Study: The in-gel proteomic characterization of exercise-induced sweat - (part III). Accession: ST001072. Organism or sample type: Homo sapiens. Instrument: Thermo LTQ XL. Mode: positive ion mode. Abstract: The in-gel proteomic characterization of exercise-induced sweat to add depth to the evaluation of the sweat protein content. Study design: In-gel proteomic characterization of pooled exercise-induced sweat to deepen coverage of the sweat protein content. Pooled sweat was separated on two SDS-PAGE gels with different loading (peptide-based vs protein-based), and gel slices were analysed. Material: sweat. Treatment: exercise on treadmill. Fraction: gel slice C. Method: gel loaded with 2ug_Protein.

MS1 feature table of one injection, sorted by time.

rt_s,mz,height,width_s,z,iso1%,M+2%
1084,962.460,1.6e5,41,-,-,-
1084,897.490,1.2e5,27,1,45,-
1084,730.335,1.0e5,27,-,-,-
1084,720.369,9.0e4,137,-,-,-
1090,749.792,3.3e6,50,2,67,-
1090,695.334,1.4e6,123,1,32,6
1090,508.250,9.5e5,124,1,22,3
1090,1498.577,6.2e5,42,1,64,37
1090,1138.430,3.7e5,50,1,52,17
1090,1237.499,2.2e5,42,1,47,16
1090,771.773,1.7e5,42,2,65,-
1090,1067.393,1.5e5,58,1,44,21
1090,361.153,1.4e5,50,1,12,-
1090,779.755,1.0e5,35,2,56,-
1090,762.424,9.5e4,27,-,-,-
1090,823.324,8.6e4,50,1,34,-
1090,673.387,7.5e4,124,1,31,46
1097,518.203,9.7e5,29,3,78,-
1097,776.801,6.7e5,29,2,85,-
1097,787.792,3.5e5,29,2,70,-
1097,1552.597,1.7e5,21,-,-,-
1097,904.396,1.1e5,36,-,-,-
1104,691.762,1.6e5,74,2,75,-
1104,452.702,1.6e5,36,-,-,-
1111,756.799,5.3e5,37,2,63,-
1111,740.770,1.1e5,52,2,61,-
1119,522.875,3.3e5,31,3,61,-
1119,783.809,1.9e5,31,2,77,-
1119,795.301,7.7e4,31,-,-,-
1127,436.889,1.1e5,23,-,-,-
1142,725.767,1.4e6,61,2,67,-
1142,736.757,2.6e5,30,2,64,-
1142,1450.526,2.4e5,30,1,86,52
1142,744.739,1.1e5,30,1,35,-
1142,490.710,1.1e5,30,-,-,-
1142,1057.374,9.6e4,44,1,56,26
1142,747.748,8.7e4,44,2,80,-
1142,490.961,7.9e4,38,-,-,-
1157,1128.526,9.8e4,29,-,-,-
1157,885.441,7.9e4,37,1,46,-
1164,732.774,5.5e5,29,2,65,-
1164,564.766,3.0e5,37,2,55,-
1164,513.313,1.8e5,37,-,-,-
1164,814.404,9.4e4,45,-,-,-
1164,743.765,9.3e4,22,2,78,-
1164,1464.542,7.5e4,29,1,64,45
1179,516.269,1.3e6,22,3,82,-
1179,773.900,7.4e5,22,2,74,-
1179,387.454,3.8e5,22,2,39,-
1179,387.705,3.1e5,22,-,-,-
1179,784.891,2.8e5,22,2,75,-
1179,599.375,2.2e5,30,1,25,-
1179,478.575,2.1e5,22,3,84,-
1179,792.874,1.3e5,22,2,56,-
1179,775.403,1.2e5,22,-,-,-
1179,717.359,1.1e5,53,2,92,-
1179,389.239,1.1e5,30,-,-,-
1194,572.269,8.9e4,43,3,90,-
1194,858.401,7.5e4,39,-,-,-
1217,880.440,3.4e6,38,1,49,13
1217,680.360,7.5e5,31,1,32,9
1217,440.723,5.6e5,31,2,52,-
1217,902.421,5.4e5,25,1,41,-
1217,918.386,2.2e5,25,1,31,10
1217,809.402,1.6e5,31,1,34,-
1217,462.255,1.6e5,25,1,15,-
1217,825.789,1.4e5,56,2,64,-
1217,904.398,1.4e5,46,1,36,-
1217,924.405,1.2e5,25,1,44,-
1217,934.358,1.0e5,25,1,51,-
1223,818.435,8.4e5,38,1,40,-
1223,717.387,4.8e5,38,1,32,-
1223,588.345,4.4e5,38,-,-,-
1223,533.291,3.6e5,31,1,24,-
1223,596.350,2.3e5,38,1,25,-
1223,470.727,2.2e5,38,2,50,-
1223,940.447,1.7e5,38,1,45,15
1229,866.424,1.3e5,45,-,-,-
1229,389.239,1.0e5,45,-,-,-
1235,686.286,5.5e6,26,2,72,-
1235,1371.565,8.9e5,26,1,68,33
1235,1082.423,6.4e5,26,1,48,-
1235,981.375,4.3e5,26,-,-,-
1235,697.276,3.5e5,26,2,77,-
1235,852.333,3.4e5,26,-,-,-
1235,615.249,3.1e5,26,2,70,-
1235,1229.492,2.3e5,26,1,58,-
1235,628.413,2.2e5,24,-,-,-
1235,692.302,1.4e5,26,-,-,-
1235,404.213,1.3e5,45,-,-,-
1235,1393.547,1.2e5,26,-,-,-
1235,611.308,1.2e5,19,-,-,-
1235,532.272,1.0e5,33,-,-,-
1235,713.245,9.1e4,26,-,-,-
1241,673.377,2.6e6,34,-,-,-
1241,576.759,5.3e5,27,2,50,-
1241,705.259,2.3e5,26,-,-,-
1241,1152.512,1.4e5,20,1,52,-
1241,593.764,1.1e5,39,2,77,-
1248,416.261,5.5e5,49,-,-,-
